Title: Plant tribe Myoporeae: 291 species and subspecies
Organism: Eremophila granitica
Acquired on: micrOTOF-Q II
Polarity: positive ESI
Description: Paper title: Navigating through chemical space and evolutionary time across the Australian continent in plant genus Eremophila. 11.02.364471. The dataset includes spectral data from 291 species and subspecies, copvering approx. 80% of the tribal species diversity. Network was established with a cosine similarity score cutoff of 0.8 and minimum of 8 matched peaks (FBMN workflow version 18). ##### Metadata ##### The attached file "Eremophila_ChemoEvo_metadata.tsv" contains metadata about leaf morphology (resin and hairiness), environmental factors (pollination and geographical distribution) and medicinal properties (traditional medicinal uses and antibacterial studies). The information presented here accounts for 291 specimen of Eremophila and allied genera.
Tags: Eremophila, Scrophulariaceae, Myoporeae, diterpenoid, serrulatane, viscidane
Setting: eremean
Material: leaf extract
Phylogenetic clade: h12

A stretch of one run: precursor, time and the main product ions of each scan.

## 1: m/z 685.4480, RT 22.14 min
MZ	I(rel)
321.2404	100
303.2352	64
322.2441	29
315.1993	21
347.2191	19
304.2353	19
685.4482	15
348.2071	11
365.2243	10
269.1901	9
257.2366	9
285.2711	9
285.2193	9
297.1839	9
339.2504	9
123.1160	8
291.2310	8
329.2071	8
107.0457	7
121.0981	7
317.2201	6
311.1997	6
653.4294	6
319.2183	6
516.0905	6
245.2510	6
333.2108	6
279.1830	5

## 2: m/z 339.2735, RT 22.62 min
MZ	I(rel)
95.0854	100
109.1002	92
123.1164	72
107.0861	61
121.1012	61
135.1163	48
161.1335	48
303.2286	45
83.0848	43
81.0704	40
147.1170	36
93.0707	36
149.1322	34
133.1008	33
119.0854	32
145.1003	30
173.1308	29
105.0696	28
285.2185	28
163.1471	27
201.1617	25
67.0532	24
91.0535	24
69.0689	23
137.1284	22
131.0841	20
159.1140	19
187.1500	19

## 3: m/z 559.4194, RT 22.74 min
MZ	I(rel)
339.2505	100
203.1799	72
303.2336	32
321.2426	31
340.2561	29
204.1796	14
109.0998	10
322.2441	9
285.2235	8
121.0984	7
159.1172	7
304.2384	7
175.1568	6
340.3430	6
95.0840	6
133.1023	5
323.2407	5
291.2402	5
107.0849	5
323.2820	5
123.1224	5
135.1185	5
161.1305	5
126.0960	5
541.4323	5

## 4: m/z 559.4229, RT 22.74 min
MZ	I(rel)
339.2490	100
203.1776	86
321.2375	35
303.2335	23
340.2569	19
204.1836	17
541.4240	10
304.2425	8
147.1158	6
322.2469	6
285.2195	6
339.3950	5
123.1109	5
165.1599	5
221.1722	5
341.2557	5

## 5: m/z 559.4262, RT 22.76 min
MZ	I(rel)
339.2547	100
203.1796	95
303.2332	40
340.2603	28
321.2444	27
204.1799	18
322.2436	13
285.2108	10
123.1148	9
541.4271	9
119.0817	8
121.1039	7
266.3033	7
215.1753	6
286.2320	6
273.2131	6
304.2587	6
305.2386	6
83.0896	6
147.1182	6
313.1665	5
95.0868	5
107.0841	5
542.6359	5

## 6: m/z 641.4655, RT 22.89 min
MZ	I(rel)
317.2104	100
318.2061	14
335.2197	11
307.2608	10
299.2134	9
147.1159	8
177.1658	7
237.1747	6
271.1899	5
624.4866	5
339.2728	5
135.1190	5
319.2263	5
261.1318	5
109.1023	5
173.1275	5

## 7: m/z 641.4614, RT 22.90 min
MZ	I(rel)
317.2108	100
318.2102	24
307.2628	15
299.1992	9
319.2220	7
623.4458	7
271.2340	5
163.1513	5
287.2191	5
271.2037	4
137.1346	4
107.1045	4
149.1338	4
305.2482	4
121.0993	3
290.2902	3
67.0560	3
321.2453	3
164.1534	3
273.2244	3
480.1031	3
281.1863	3
308.2507	3
177.1626	3
173.1250	3
624.5443	3
541.4042	3
175.1543	2

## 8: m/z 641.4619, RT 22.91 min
MZ	I(rel)
317.2110	100
318.2132	24
307.2628	11
299.2056	6
271.2413	6
308.2633	4
623.4430	4
109.0999	4
335.2304	4
95.0848	4
147.1246	4
319.2176	4
135.1151	4
305.2486	4
271.2014	3
123.1176	3
117.0638	3
133.0980	3
290.2902	3
325.2709	3
149.1328	3
215.1940	3
203.1113	3
253.1952	3
289.2510	3
189.1618	2
201.1582	2
289.2072	2

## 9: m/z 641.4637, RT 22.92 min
MZ	I(rel)
317.2112	100
318.2165	19
307.2617	17
299.1918	8
335.2213	5
319.2227	4
289.2522	4
623.4641	3
305.2528	3
308.2661	3
271.2338	3
281.1905	2
301.2189	2
271.2028	2
300.2029	2
161.1283	2
303.1905	2

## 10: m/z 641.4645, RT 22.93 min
MZ	I(rel)
317.2100	100
318.2142	20
307.2590	12
335.2234	7
299.2017	6
641.4700	6
271.2330	4
109.1007	4
123.1158	4
319.2289	4
289.2506	4
307.3102	3
623.4569	3
281.1841	3
81.0711	2
95.0845	2
624.4631	2
131.0896	2
137.1313	2
300.2031	2

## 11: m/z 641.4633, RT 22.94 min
MZ	I(rel)
317.2108	100
318.2139	21
307.2626	13
641.4695	5
289.2522	5
335.2199	5
623.4702	4
299.2018	4
273.2145	3
305.2448	3
135.1139	3
624.4683	3
319.2259	3
271.2444	3
149.1316	3
308.2744	3
281.1867	3
107.0845	2
81.0690	2
109.1037	2
163.1447	2

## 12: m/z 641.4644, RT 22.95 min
MZ	I(rel)
317.2105	100
318.2131	16
307.2614	14
299.2019	8
319.2157	5
335.2191	5
641.4602	5
624.4599	4
271.2380	4
623.4676	4
289.2575	3
281.1908	3
308.2674	3
273.2289	2
149.1343	2
305.2430	2
301.2086	2
137.0941	2

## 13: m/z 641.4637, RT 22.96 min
MZ	I(rel)
317.2099	100
318.2129	20
307.2612	10
299.2028	5
623.4633	5
641.4561	5
271.2462	4
335.2227	4
301.2135	4
308.2666	4
109.1015	3
271.2001	3
135.1155	3
163.1455	3
281.1885	3
289.2560	3
123.1163	3
95.0807	2
273.2189	2
300.2013	2
137.1345	2
177.1617	2

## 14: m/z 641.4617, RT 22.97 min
MZ	I(rel)
317.2091	100
318.2132	28
299.1997	10
307.2657	9
623.4711	6
319.2307	5
289.2446	4
123.1142	4
335.2140	4
271.2243	4
641.4658	4
308.2701	4
300.2074	3
605.4385	3
81.0701	3
133.1033	3
135.1158	3
624.4626	3
301.2172	3
273.2292	3
215.1815	3
149.1342	2
147.1179	2
336.2307	2
193.1189	2

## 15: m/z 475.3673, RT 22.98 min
MZ	I(rel)
137.1321	100
81.0699	70
339.2533	29
303.2347	24
321.2433	17
340.2541	11
138.1329	10
304.2297	10
95.0856	9
275.2289	7
109.0997	5
322.2487	5
267.2180	5
257.2219	4
135.1185	4
305.2479	4
128.0715	4
285.2161	4
107.0835	4

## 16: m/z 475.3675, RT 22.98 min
MZ	I(rel)
137.1326	100
81.0698	88
339.2487	42
303.2288	28
321.2469	19
340.2580	12
95.0853	12
138.1336	12
304.2272	11
286.2290	10
247.1624	10
322.2468	10
267.2332	8
285.2266	8
121.1035	7
81.1055	7
107.0820	6
82.0750	6
105.0694	6
163.1340	6
201.1485	6
165.1545	6
251.1677	5
233.1566	5
265.1763	5
177.1322	5
207.1328	5
214.1590	5

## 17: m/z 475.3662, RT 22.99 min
MZ	I(rel)
81.0682	100
137.1320	85
339.2584	37
321.2423	33
303.2316	31
285.2191	15
138.1344	13
304.2284	10
322.2484	9
340.2488	8
304.2737	7
121.1012	6
163.1634	6
79.0555	5
82.0709	5
191.0963	5
225.2318	5
207.1381	5
249.1532	5
95.0844	5
223.0361	5

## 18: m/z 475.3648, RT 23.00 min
MZ	I(rel)
137.1320	100
81.0691	75
339.2514	41
303.2284	28
321.2383	24
138.1349	16
340.2588	13
95.0862	11
322.2346	8
304.2444	7
285.2243	5
83.0876	5
109.0991	5
82.0718	5
145.1029	5
225.1454	5
233.1528	5
291.2520	5
97.0738	4
457.3927	4
221.1409	4
207.1786	4
175.1463	4
123.1130	3

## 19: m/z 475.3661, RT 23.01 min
MZ	I(rel)
137.1310	100
81.0692	80
339.2548	39
303.2303	30
321.2395	24
138.1363	14
340.2542	11
285.2230	8
123.1123	8
109.1009	8
95.0891	7
123.1402	7
82.0727	7
189.1196	7
125.1464	6
221.1648	6
304.2220	5
150.1048	5
219.1558	5
83.0948	5
201.1897	5
225.1502	4
322.2581	4
88.0442	4

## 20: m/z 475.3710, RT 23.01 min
MZ	I(rel)
137.1331	100
81.0695	71
339.2468	43
303.2278	33
321.2431	25
285.2236	15
340.2556	13
82.0721	8
322.2397	7
95.0856	7
107.0835	7
304.2322	7
123.1193	6
138.1402	6
339.3973	6
125.0657	6
473.3432	6
159.1159	5
257.2370	5
275.2517	5
207.1500	4
83.0882	4
175.1403	4
179.0963	4
286.2615	4

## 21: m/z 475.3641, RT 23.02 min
MZ	I(rel)
137.1348	100
81.0696	81
339.2501	54
303.2325	47
321.2409	27
285.2233	15
304.2342	13
101.0692	9
275.2298	8
96.0870	8
322.2435	8
340.2583	8
207.1364	8
95.0816	7
138.1381	7
133.1002	7
121.0978	7
187.1336	7
149.1354	7
135.1145	6
199.1389	6
215.1869	6
205.1505	6
233.1485	6
265.1736	6
82.0704	5
269.1914	5

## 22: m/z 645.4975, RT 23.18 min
MZ	I(rel)
645.4986	100
627.4777	12
609.4847	12
597.4760	9
610.4871	9
271.2415	9
303.2310	8
307.2532	8
628.5189	7
627.6264	6
81.0690	6
153.1153	6
339.2650	6
325.2650	6
289.2557	6
591.4731	6
305.2502	5
191.1725	5
591.5342	5
215.1795	5

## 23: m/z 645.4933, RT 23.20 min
MZ	I(rel)
609.4867	100
303.2353	80
271.2422	71
627.4950	49
289.2525	45
163.1457	39
628.5613	38
285.2166	37
325.2699	36
123.1166	34
259.2413	33
339.2537	30
628.5001	29
307.2560	26
598.5207	26
149.1363	25
307.3371	25
321.2405	25
591.5790	25
591.4736	23
308.2502	22
307.2994	21
304.2237	20
257.2151	20
597.4745	20
318.2198	19
610.4891	19
629.4619	18

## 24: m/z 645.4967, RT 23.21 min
MZ	I(rel)
645.5042	100
609.4929	21
303.2292	15
271.2415	13
627.4932	12
289.2484	9
307.2626	8
339.2541	7
285.2195	7
628.4927	7
321.2350	6
123.1160	5
610.4785	5
591.4932	4
272.2443	4
597.4730	4
325.2686	4
189.1604	3
304.2333	3
598.4895	3
177.1532	3
275.2272	3
137.1328	3
305.2758	3
610.5751	3
163.1441	3
215.1757	3
629.4827	3

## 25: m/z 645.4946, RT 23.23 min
MZ	I(rel)
609.4963	100
303.2258	85
627.4938	78
271.2413	74
321.2477	41
149.1314	40
339.2575	38
285.2199	37
175.1499	35
307.2762	34
610.4921	34
597.4892	33
628.5022	32
135.1146	29
598.4841	29
272.2441	26
123.1230	25
133.1008	25
289.2605	25
95.0845	24
215.1738	22
257.2255	22
325.2768	22
189.1624	21
163.1417	19
260.2412	19
259.2583	17
225.1679	16

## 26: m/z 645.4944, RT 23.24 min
MZ	I(rel)
627.4940	100
271.2386	93
609.4824	78
289.2530	77
303.2332	64
285.2206	60
307.2635	55
628.5034	46
339.2489	42
597.4834	39
259.2488	38
610.4991	36
321.2408	35
325.2711	26
123.1184	25
95.0892	23
121.1045	23
137.1305	22
135.1162	22
290.2504	21
323.2433	21
201.1603	20
260.2450	20
304.2432	19
591.4717	19
612.9125	17
322.2428	17
579.5446	17

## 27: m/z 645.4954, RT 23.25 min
MZ	I(rel)
645.5050	100
627.4971	14
271.2377	10
303.2293	9
628.4937	8
610.4846	8
609.4779	7
289.2568	6
149.1317	5
321.2429	5
285.2207	5
307.2655	5
272.2463	4
597.4828	4
123.1205	4
591.4694	4
339.2525	4
259.2398	3
163.1464	3
189.1626	3
325.2762	3
121.1016	3
304.2310	3
81.0729	2
135.1128	2
109.1003	2
145.0998	2
147.1183	2

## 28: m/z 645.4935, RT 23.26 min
MZ	I(rel)
609.4850	100
271.2430	79
627.4990	76
303.2276	70
597.4801	57
307.2638	57
628.4955	51
610.4866	39
123.1184	34
321.2438	33
339.2505	32
325.2726	30
592.4883	30
215.1828	28
149.1314	28
121.1017	26
272.2460	25
267.2069	24
257.2253	24
289.2491	21
81.0693	20
163.1498	20
598.5034	19
135.1118	19
263.2025	18
629.4796	18
629.5313	16
591.4658	15

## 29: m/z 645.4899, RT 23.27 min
MZ	I(rel)
627.4993	100
609.4907	67
271.2437	59
289.2513	57
303.2303	51
610.4983	50
307.2619	48
285.2188	47
95.0855	46
149.1289	36
628.5020	33
628.5524	33
325.2692	31
304.2261	31
597.4830	30
339.2484	29
123.1192	28
321.2469	28
135.1177	25
272.2393	23
121.0986	22
175.1476	22
109.1003	21
591.5016	18
592.4441	18
159.1151	17
308.2638	16
609.6278	16

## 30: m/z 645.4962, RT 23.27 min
MZ	I(rel)
609.4807	100
271.2417	74
627.5040	56
307.2613	51
321.2394	51
303.2296	50
610.4902	46
135.1133	38
285.2208	34
289.2534	32
597.4974	29
339.2583	27
81.0685	26
149.1294	25
325.2805	24
109.1020	22
259.2437	22
303.3053	22
215.1716	21
147.1171	21
175.1444	21
121.1015	21
322.2482	20
163.1469	19
609.6092	19
598.4822	18
628.5081	17
286.2282	17
